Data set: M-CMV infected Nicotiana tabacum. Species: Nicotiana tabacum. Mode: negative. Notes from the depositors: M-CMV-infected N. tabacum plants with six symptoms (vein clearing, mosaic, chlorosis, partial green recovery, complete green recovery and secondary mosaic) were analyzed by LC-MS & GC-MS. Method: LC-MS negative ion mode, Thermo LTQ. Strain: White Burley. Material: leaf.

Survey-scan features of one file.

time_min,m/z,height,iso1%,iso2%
0.67,936.6,3.9e3,49,-
0.67,510.1,3.9e3,-,-
0.67,852.7,3.4e3,79,-
0.67,938.7,3.4e3,68,-
0.67,648.6,3.3e3,61,-
0.67,384.8,3.1e3,-,-
0.67,321.9,3.1e3,-,-
0.67,814.3,3.0e3,-,-
0.67,368.9,3.0e3,-,-
0.67,424.9,2.9e3,-,-
0.67,346.0,2.8e3,-,-
0.67,536.6,2.8e3,-,-
0.67,796.8,2.7e3,-,-
0.67,471.0,2.7e3,-,-
0.67,833.6,2.6e3,-,-
0.67,586.8,2.5e3,-,-
0.67,823.2,2.5e3,-,-
0.67,749.7,2.4e3,-,-
0.67,523.7,2.4e3,-,-
0.67,546.9,2.4e3,-,-
0.67,531.8,2.4e3,-,-
0.67,709.6,2.4e3,-,-
0.67,920.8,2.4e3,-,-
0.67,624.8,2.4e3,-,-
0.67,347.0,2.4e3,-,-
0.67,745.7,2.3e3,-,-
0.67,533.9,2.2e3,-,-
0.67,484.8,2.2e3,-,-
0.67,584.5,2.2e3,-,-
0.67,727.7,2.1e3,-,-
0.67,788.0,2.0e3,-,-
0.67,678.7,2.0e3,-,-
0.67,848.0,2.0e3,-,-
0.67,754.0,2.0e3,-,-
0.67,774.0,2.0e3,-,-
0.67,784.7,2.0e3,-,-
0.67,796.0,1.9e3,-,-
0.67,950.5,1.8e3,-,-
0.67,865.6,1.8e3,-,-
0.67,712.8,1.8e3,-,-
